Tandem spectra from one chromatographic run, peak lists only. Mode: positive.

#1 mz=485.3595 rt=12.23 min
strong (>30%): 483.377 485.360
medium (5-30%): 97.064 105.071 112.120 117.071 160.073 175.034 196.061 197.191 208.154 229.038 263.169 265.178 277.210 292.024 317.121 342.100 347.199 349.347 373.226 383.257 428.154 444.215 466.205 467.362 482.373 483.537

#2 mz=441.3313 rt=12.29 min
strong (>30%): 158.035 165.090 441.328
medium (5-30%): 93.068 98.990 115.987 147.118 149.088 149.134 161.162 162.130 165.120 173.104 175.147 179.070 183.987 185.135 189.148 192.024 221.032 229.194 242.125 250.120 313.214 327.230 382.227 424.349 439.324

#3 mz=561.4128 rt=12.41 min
strong (>30%): 561.413
medium (5-30%): 191.103 279.237 281.174 301.212 302.213 309.205 311.222 337.235 338.246 339.247 558.457 559.131 559.395 559.484
weak (<5%): 149.022 151.075 157.109 166.049 187.120 228.125 232.220 239.023 247.165 248.050 265.020 283.189 393.308

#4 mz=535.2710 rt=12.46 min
strong (>30%): 535.272
medium (5-30%): 165.092 435.256 447.220 461.239 463.289 507.277
weak (<5%): 129.106 143.094 159.113 219.172 251.056 283.188 308.111 309.225 367.005 395.084 417.143 434.242 442.321 448.227 462.246 506.302 508.281 517.250 520.239 533.373 533.718

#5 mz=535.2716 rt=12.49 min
strong (>30%): 535.270
medium (5-30%): 311.219 435.253 447.220 508.278
weak (<5%): 90.010 107.090 165.090 179.143 185.996 230.075 239.147 278.043 283.190 298.096 354.813 363.179 388.323 408.163 429.230 448.219 463.414 474.240 474.814 506.230 507.274 507.331 509.283

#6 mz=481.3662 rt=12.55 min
strong (>30%): 481.367
weak (<5%): 174.024 184.028 199.150 200.197 224.168 225.103 227.064 234.875 251.248 285.944 293.996 295.234 296.973 299.966 301.987 313.216 313.244 314.986 320.996 326.884 334.090 343.216 344.237 347.020 365.199 475.261 479.317

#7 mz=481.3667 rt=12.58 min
strong (>30%): 481.367
medium (5-30%): 106.067 111.120 119.087 133.086 133.980 135.964 155.984 166.059 177.166 187.036 198.976 224.957 243.086 259.164 260.937 272.988 285.127 288.909 290.974 317.248 331.023 353.717 357.702 367.272 403.091 479.315 479.353

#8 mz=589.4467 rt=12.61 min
strong (>30%): 589.445
medium (5-30%): 95.093 97.100 109.103 145.063 147.117 191.120 198.026 210.156 227.124 233.231 239.178 277.219 279.174 279.234 293.215 300.139 337.235 338.242 348.202 350.290 435.326 437.340 441.361 461.359 553.409 571.432 587.434

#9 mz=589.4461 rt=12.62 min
strong (>30%): 589.445
medium (5-30%): 99.082 123.043 123.120 133.101 147.116 149.103 161.134 163.150 201.162 203.076 213.152 259.209 277.219 279.232 287.210 314.230 317.245 317.278 337.234 339.273 343.170 347.247 474.376 501.791 545.136 557.458 587.431

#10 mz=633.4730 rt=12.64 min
strong (>30%): 630.450 631.462 633.473
medium (5-30%): 133.101 145.099 151.105 151.158 158.965 171.101 175.109 226.181 245.136 253.199 261.891 299.131 299.210 321.243 321.283 330.152 336.233 339.234 351.212 353.226 354.169 365.268 409.292 481.422 597.571

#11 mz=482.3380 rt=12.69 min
strong (>30%): 319.256 482.340
medium (5-30%): 101.073 107.919 109.104 149.135 187.039 204.078 206.990 224.102 225.059 227.103 235.098 237.154 249.223 260.114 290.964 295.201 298.925 299.671 311.341 320.264 331.234 378.017 398.174 463.373 464.340 480.331

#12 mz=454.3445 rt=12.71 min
strong (>30%): 454.343
medium (5-30%): 93.082 107.087 139.041 143.004 159.128 172.048 174.074 175.043 177.876 185.066 198.139 203.181 231.114 247.241 250.732 253.149 256.200 289.948 297.264 305.284 306.279 307.760 416.061 436.252 437.773 440.299 452.516

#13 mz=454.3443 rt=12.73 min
strong (>30%): 454.343
medium (5-30%): 124.967 133.099 139.121 140.070 141.126 145.104 158.965 159.110 162.136 165.103 170.098 172.027 172.051 173.050 176.118 208.879 221.951 224.153 250.182 305.286 327.252 328.080 378.338 393.220 411.012 437.353 452.269

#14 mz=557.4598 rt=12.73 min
strong (>30%): 147.120 345.285 557.458
medium (5-30%): 119.084 121.102 122.108 133.102 135.120 147.079 161.134 170.947 174.174 175.147 176.152 185.139 221.161 221.243 277.120 303.234 309.223 319.266 362.735 375.323 391.295 397.889 461.360 521.439 539.446

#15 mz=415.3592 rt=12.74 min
strong (>30%): 151.077
medium (5-30%): 152.079 191.109 205.123
weak (<5%): 123.082 123.119 124.083 147.083 161.132 162.073 163.110 165.090 173.132 176.085 177.092 178.097 192.112 193.113 273.220 396.295 413.312

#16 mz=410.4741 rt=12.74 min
strong (>30%): 410.474
medium (5-30%): 137.137 151.073 173.139 181.052 184.989 186.051 214.253 224.150 238.147 242.286 265.044 324.206 328.238 329.186
weak (<5%): 93.024 152.113 154.024 157.972 160.999 163.110 177.010 180.004 205.039 243.992 273.120 339.215 408.313

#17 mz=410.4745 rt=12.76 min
strong (>30%): 410.474
medium (5-30%): 144.996 158.995 172.989 173.011 214.249 242.281 243.296 327.189
weak (<5%): 109.101 147.083 151.100 156.971 161.133 170.998 171.084 174.995 177.999 191.013 198.027 198.091 203.018 203.184 208.124 215.072 223.169 284.236 327.246

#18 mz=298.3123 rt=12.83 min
strong (>30%): 298.313
medium (5-30%): 95.089 102.091 115.963 257.244
weak (<5%): 47.069 91.053 95.048 103.073 116.109 119.088 123.118 128.068 133.102 133.972 145.116 167.131 181.158 195.079 195.864 201.130 203.148 212.892 216.890 222.763 243.065 247.235 280.304

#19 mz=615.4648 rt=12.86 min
strong (>30%): 615.464
medium (5-30%): 337.237 338.240 613.445
weak (<5%): 97.063 107.085 123.119 168.100 207.147 250.906 265.258 280.243 301.150 301.226 317.211 335.222 336.225 339.244 353.255 399.282 403.356 408.008 414.203 416.390 418.413 523.925 597.462 599.468

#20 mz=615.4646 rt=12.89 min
strong (>30%): 615.464
medium (5-30%): 335.221 336.222 337.239 613.451
weak (<5%): 108.044 111.081 123.116 140.071 151.047 240.210 263.171 263.239 275.208 299.140 317.217 333.166 337.279 338.188 338.237 339.251 344.242 539.846 560.528 593.683 599.466 600.478 603.126

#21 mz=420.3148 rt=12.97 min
strong (>30%): 136.040 420.315
medium (5-30%): 95.087 108.046 123.118 137.043 154.052 220.097 376.321 402.305
weak (<5%): 97.070 109.103 110.062 138.053 153.131 159.116 161.133 164.033 165.037 176.113 184.078 185.029 192.069 234.113 248.133 304.193 346.246 404.303

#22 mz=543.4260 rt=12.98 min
strong (>30%): 541.388 543.424
medium (5-30%): 125.094 159.121 162.048 165.095 165.132 170.057 171.080 173.135 198.220 227.179 247.136 263.175 299.142 302.144 319.246 337.250 361.299 379.759 416.796 455.170 488.076 490.292 491.375 525.481 528.129 541.483

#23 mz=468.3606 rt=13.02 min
strong (>30%): 468.360
medium (5-30%): 186.066 187.075 305.285
weak (<5%): 127.114 156.089 157.054 166.096 176.987 204.081 217.156 221.090 227.094 241.212 283.095 287.052 298.359 306.286 325.808 340.241 355.273 355.815 360.317 402.151 406.015 423.891 424.988 466.352

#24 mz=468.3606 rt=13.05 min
strong (>30%): 468.362
medium (5-30%): 186.068 304.279 305.283 306.284
weak (<5%): 59.921 140.070 145.020 157.041 166.098 170.165 183.116 185.017 189.155 197.043 204.084 246.080 265.223 305.160 311.204 313.245 317.289 319.055 353.156 358.214 368.268 421.262 431.082

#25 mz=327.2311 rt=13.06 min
strong (>30%): 327.231
medium (5-30%): 103.063 115.964 117.899 121.912 124.124 131.000 133.974 135.117 136.124 137.137 139.072 145.087 149.130 152.970 165.006 165.116 168.074 176.995 177.074 192.875 219.992 221.140 230.890 233.058 243.887 303.257 325.218

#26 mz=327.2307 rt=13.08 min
strong (>30%): 327.233
medium (5-30%): 98.957 138.128 143.004 162.904 163.991 164.154 165.111 165.137 173.864 177.167 184.990 187.222 201.872 210.881 215.891 220.871 227.079 230.866 233.901 234.985 237.059 238.990 244.884 253.155 284.320 319.151 325.224

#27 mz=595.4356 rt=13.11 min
strong (>30%): 147.117 149.096 151.076 165.129 171.125 187.146 277.218 279.232 291.235 316.200 318.214 389.347 403.351 416.366 417.369 475.375 559.471 560.472 595.437
medium (5-30%): 125.097 152.080 161.133 165.163 205.121 209.153 261.228 373.347 463.382

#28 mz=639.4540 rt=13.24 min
strong (>30%): 359.215 361.230 639.457
medium (5-30%): 120.018 121.099 140.066 151.111 166.987 185.041 272.255 282.283 323.193 325.212 329.252 341.155 341.202 356.186 357.110 360.222 362.238 363.176 373.349 470.163 494.441 600.438 601.447 636.524 637.441

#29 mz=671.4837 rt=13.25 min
strong (>30%): 671.483
medium (5-30%): 98.108 129.094 144.077 171.101 175.121 215.176 241.139 260.165 263.240 279.229 323.152 357.277 375.254 391.247 393.225 393.258 395.274 415.238 430.250 533.137 594.200 633.417 635.193 637.431 639.449 657.630 669.482

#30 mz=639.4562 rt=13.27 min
strong (>30%): 359.216 361.231 639.454
medium (5-30%): 67.017 87.086 111.078 117.088 147.085 158.999 162.910 237.171 269.253 278.227 321.235 336.242 347.260 357.207 360.229 362.320 373.230 379.279 477.328 501.000 559.342 621.452 623.450 637.431 637.465

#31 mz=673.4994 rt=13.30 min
strong (>30%): 671.486 673.497
medium (5-30%): 84.931 117.066 161.130 175.176 185.009 189.004 195.141 213.110 261.178 277.071 337.169 353.152 355.267 357.278 375.247 375.295 393.250 395.268 507.177 533.794 589.177 613.380 635.178 636.185 639.455 640.455

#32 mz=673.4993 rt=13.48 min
strong (>30%): 673.499
medium (5-30%): 86.968 127.056 133.100 161.133 173.133 189.003 221.153 231.097 235.094 257.106 263.236 319.220 322.249 355.249 361.233 364.156 391.245 394.259 396.279 397.125 416.885 476.291 491.101 501.392 556.919 570.382 671.487

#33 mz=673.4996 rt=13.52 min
strong (>30%): 673.498
medium (5-30%): 165.099 184.130 215.143 215.183 243.212 247.171 259.259 281.316 282.334 307.273 340.165 357.275 391.233 395.270 420.106 501.392 511.231 524.225 551.313 582.504 615.398 627.810 632.190 633.399 655.492 657.497 671.485

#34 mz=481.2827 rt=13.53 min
strong (>30%): 481.283
medium (5-30%): 109.103 125.099 137.095 149.129 151.975 157.993 163.113 165.097 165.958 174.031 214.928 215.097 219.171 223.049 239.857 255.051 267.091 278.094 285.126 343.210 345.050 347.232 378.223 413.301 455.878 464.358 479.158

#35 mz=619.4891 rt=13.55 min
strong (>30%): 339.249 540.004 617.473 619.489
medium (5-30%): 245.937 267.943 269.936 274.928 277.207 289.943 290.929 311.943 329.958 331.950 333.951 337.233 340.250 351.955 371.966 393.974 413.976 414.968 415.974 455.984 475.995 477.985 541.011 558.013

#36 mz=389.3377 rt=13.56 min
strong (>30%): 149.022
medium (5-30%): 60.956 118.967 121.026 122.061 133.102 136.040 144.013 145.103 150.031 167.041 180.993 184.984 187.974 194.162 199.042 214.989 235.176 237.079 257.189 287.999 299.198 327.156 372.182 386.287 387.188 387.285 389.343

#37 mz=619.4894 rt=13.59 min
strong (>30%): 339.249 540.004 617.474 619.488
medium (5-30%): 185.977 247.934 289.942 290.928 311.944 331.953 337.233 338.236 340.256 351.960 352.949 373.967 393.969 411.978 413.977 416.954 455.988 475.992 477.990 541.009 558.019
weak (<5%): 172.130 206.967 617.420

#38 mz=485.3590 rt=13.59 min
strong (>30%): 485.357
medium (5-30%): 51.910 109.101 143.979 170.006 187.035 222.082 227.167 325.242 331.130 341.717 406.789 437.304 441.287 443.352 451.238 464.813 482.293 483.374
weak (<5%): 155.110 279.199 304.235 315.011 315.148 321.265 351.252 375.244 403.983

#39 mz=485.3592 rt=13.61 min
strong (>30%): 485.359
medium (5-30%): 147.140 483.383
weak (<5%): 101.072 118.082 123.122 137.134 151.084 180.114 217.151 219.059 231.091 249.997 255.092 259.124 325.142 352.187 356.851 395.313 404.311 422.035 437.208 438.960 439.256 441.362 445.183 446.681 483.525

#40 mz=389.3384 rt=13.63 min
strong (>30%): 149.024
medium (5-30%): 86.082 101.058 121.099 135.091 136.033 145.098 149.051 149.095 159.109 161.134 163.121 167.035 187.022 196.142 197.031 203.061 207.206 208.102 224.035 265.217 271.138 273.186 289.293 343.188 345.241 387.358 389.337

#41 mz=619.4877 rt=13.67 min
strong (>30%): 339.249 475.995 477.986 540.004 558.016 617.474 619.489
medium (5-30%): 267.942 269.934 270.975 271.934 290.927 291.937 309.950 331.949 337.234 343.222 351.962 352.947 373.962 393.969 394.968 413.974 415.972 455.987 541.004 603.032 616.451

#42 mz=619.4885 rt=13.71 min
strong (>30%): 339.250 413.973 477.989 540.004 558.016 619.490
medium (5-30%): 125.994 135.112 269.939 289.945 311.951 329.959 331.950 337.232 340.251 351.961 352.948 353.954 373.964 393.973 415.972 455.988 457.980 475.994 478.984 541.006 617.417 617.483

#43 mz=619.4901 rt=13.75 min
strong (>30%): 339.251 475.995 477.988 540.006 558.016 619.489
medium (5-30%): 247.933 274.933 287.944 289.941 290.927 329.959 331.954 337.233 340.251 341.207 349.961 351.958 352.944 353.954 393.974 394.969 413.977 415.976 455.987 541.007 617.415 617.472

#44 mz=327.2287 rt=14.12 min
strong (>30%): 327.227
medium (5-30%): 98.959 115.965 116.109 116.972 118.966 126.976 156.980 175.998 186.222 193.877 198.812 202.867 209.096 215.887 217.889 220.867 232.859 234.899 235.897 238.871 242.091 243.881 253.913 257.266 284.294 294.185 325.213

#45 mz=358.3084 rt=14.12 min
strong (>30%): 358.308
medium (5-30%): 98.959 107.082 109.101 116.055 119.014 127.000 137.136 151.150 170.099 175.145 175.940 183.171 201.182 206.115 207.117 222.106 225.126 227.078 228.854 277.830 292.816 296.067 310.809 311.198 315.191 342.283 356.299

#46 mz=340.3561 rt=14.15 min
strong (>30%): 340.359
medium (5-30%): 102.090 105.065 107.964 116.101 120.097 128.141 130.138 134.021 135.114 158.100 158.155 173.135 174.133 175.147 186.015 186.210 200.115 228.244 247.014 253.163 256.262 283.206 285.153 301.148 304.738 315.110 338.343

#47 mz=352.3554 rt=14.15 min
strong (>30%): 352.358
medium (5-30%): 131.003 137.088 140.066 155.819 159.119 170.156 171.070 173.132 174.982 175.116 179.113 186.240 187.000 189.102 190.114 193.089 213.116 214.258 226.994 245.227 269.064 271.236 305.193 305.244 308.298 350.310 350.366

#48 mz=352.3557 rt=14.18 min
strong (>30%): 352.357
medium (5-30%): 98.069 99.851 109.028 121.101 147.119 156.142 157.107 171.031 173.005 181.028 189.001 213.163 215.179 257.151 268.174 272.252 273.188 276.067 284.291 291.227 293.143 298.308 309.189 310.189 312.322 321.108 350.272

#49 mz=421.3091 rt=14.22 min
strong (>30%): 421.311
medium (5-30%): 115.964 141.059 143.003 146.983 151.001 153.053 154.028 181.059 189.003 197.062 199.034 228.154 239.023 243.206 293.208 295.168 305.009 309.187 321.149 331.253 365.244 365.300 375.258 377.223 395.238 413.196 419.283

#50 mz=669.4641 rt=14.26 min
strong (>30%): 667.404 669.469
medium (5-30%): 107.047 117.094 158.961 174.128 175.147 176.991 179.102 211.026 223.138 292.167 312.315 334.205 337.965 338.199 358.103 376.320 389.360 416.200 419.153 478.315 517.164 553.355 554.361 650.772 667.447 667.618

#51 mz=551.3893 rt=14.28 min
strong (>30%): 142.937 215.015 327.142 439.264 551.389
medium (5-30%): 77.026 107.968 137.062 162.049 169.007 216.021 237.106 281.146 309.131 319.223 327.253 328.143 339.176 339.223 371.167 393.264 434.345 439.372 440.267 511.282 549.341 549.376 549.427

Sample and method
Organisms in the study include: Homo sapiens, Rattus norvegicus
Instrument: maXis
Preparation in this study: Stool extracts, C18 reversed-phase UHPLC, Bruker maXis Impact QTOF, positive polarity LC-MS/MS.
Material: stool
Method: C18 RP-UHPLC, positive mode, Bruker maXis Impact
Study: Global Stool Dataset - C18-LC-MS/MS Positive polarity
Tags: Stool
MassIVE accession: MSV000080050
